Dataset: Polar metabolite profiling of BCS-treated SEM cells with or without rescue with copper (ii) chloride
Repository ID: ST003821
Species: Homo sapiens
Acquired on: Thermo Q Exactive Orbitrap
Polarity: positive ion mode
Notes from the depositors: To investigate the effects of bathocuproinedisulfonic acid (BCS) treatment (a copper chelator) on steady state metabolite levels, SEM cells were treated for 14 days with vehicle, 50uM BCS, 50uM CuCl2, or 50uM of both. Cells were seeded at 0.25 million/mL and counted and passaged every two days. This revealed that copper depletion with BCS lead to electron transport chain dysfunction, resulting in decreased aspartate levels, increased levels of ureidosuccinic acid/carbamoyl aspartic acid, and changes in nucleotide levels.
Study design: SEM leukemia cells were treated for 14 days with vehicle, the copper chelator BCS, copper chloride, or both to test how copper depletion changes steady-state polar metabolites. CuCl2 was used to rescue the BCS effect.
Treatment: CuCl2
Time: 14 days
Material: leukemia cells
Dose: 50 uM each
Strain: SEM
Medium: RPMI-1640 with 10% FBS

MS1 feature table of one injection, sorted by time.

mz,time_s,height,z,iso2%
363.106,249,1.9e5,-,-
335.105,249,1.3e5,-,-
537.193,249,1.2e5,-,-
168.069,249,7.0e4,-,-
93.549,249,6.1e4,-,-
213.094,249,5.9e4,-,-
112.039,250,7.3e5,-,-
411.943,250,4.5e5,-,-
830.902,250,1.0e5,-,-
316.175,250,9.9e4,-,-
396.162,250,6.3e4,-,-
143.027,251,2.6e5,-,-
170.117,251,9.2e4,-,-
252.997,251,6.8e4,-,-
162.076,253,3.9e5,-,-
161.038,253,2.3e5,-,-
260.076,253,1.2e5,-,-
285.053,253,1.0e5,-,-
191.143,253,7.9e4,-,-
283.091,253,7.3e4,-,-
243.050,254,6.5e5,-,-
446.002,254,6.2e5,-,-
449.979,254,2.9e5,-,-
90.108,254,1.8e5,-,-
197.092,254,1.0e5,-,-
441.059,254,9.6e4,-,-
271.319,254,6.8e4,-,-
275.164,254,6.0e4,-,-
461.359,256,1.0e5,-,-
259.044,256,9.4e4,-,-
403.303,256,8.4e4,-,-
208.169,256,7.4e4,-,-
413.022,256,6.8e4,-,-
388.340,256,6.2e4,-,-
156.065,257,4.0e5,-,-
403.117,257,1.6e5,-,-
124.063,257,1.2e5,-,-
247.038,257,1.1e5,-,-
192.138,257,8.4e4,-,-
277.200,257,8.1e4,-,-
115.075,257,6.1e4,-,-
164.082,259,2.3e5,-,-
245.194,259,8.1e4,-,-
158.117,259,7.7e4,-,-
95.060,259,6.9e4,-,-
335.005,260,2.5e5,-,-
244.053,260,1.0e5,-,-
205.191,260,9.1e4,-,-
245.077,260,8.3e4,-,-
187.071,262,2.1e5,-,-
90.108,262,2.1e5,-,-
844.940,262,1.3e5,1,-
267.061,262,1.1e5,-,-
80.049,262,1.0e5,-,-
144.078,262,9.9e4,-,-
211.096,262,6.0e4,-,-
474.009,263,1.1e5,-,-
277.091,263,7.5e4,-,-
240.142,263,6.6e4,-,-
282.132,263,6.3e4,-,-
870.939,265,1.3e5,1,-
246.114,265,1.0e5,-,-
280.162,265,9.4e4,-,-
434.331,265,7.1e4,-,-
145.086,265,6.9e4,-,-
136.062,266,3.6e5,-,-
449.980,267,2.5e5,-,-
139.050,267,2.3e5,-,-
413.942,267,1.1e5,-,-
442.036,267,9.7e4,-,-
107.385,267,7.2e4,-,-
127.032,269,2.3e5,-,-
817.928,269,2.3e5,-,-
396.959,269,1.2e5,-,-
299.073,269,9.3e4,-,-
219.174,269,9.0e4,-,-
165.091,269,8.5e4,-,-
192.138,269,7.8e4,-,-
170.007,269,6.7e4,-,-
151.021,269,6.1e4,-,-
147.076,270,3.1e5,-,-
285.071,270,1.7e5,-,-
200.092,270,1.2e5,-,-
175.090,270,1.1e5,-,-
143.076,270,7.4e4,-,-
194.052,270,6.8e4,-,-
98.984,270,6.8e4,-,-
158.081,270,6.0e4,-,-
842.944,272,4.5e5,1,-
90.108,272,2.5e5,-,-
217.082,272,1.7e5,-,-
203.055,272,1.3e5,-,-
413.910,272,9.1e4,-,-
441.445,272,9.0e4,-,-
216.196,272,8.5e4,-,-
133.101,272,6.8e4,-,-
158.190,273,4.3e5,-,-
210.133,273,3.5e5,-,-
83.060,273,2.7e5,-,-
418.119,273,1.1e5,-,-
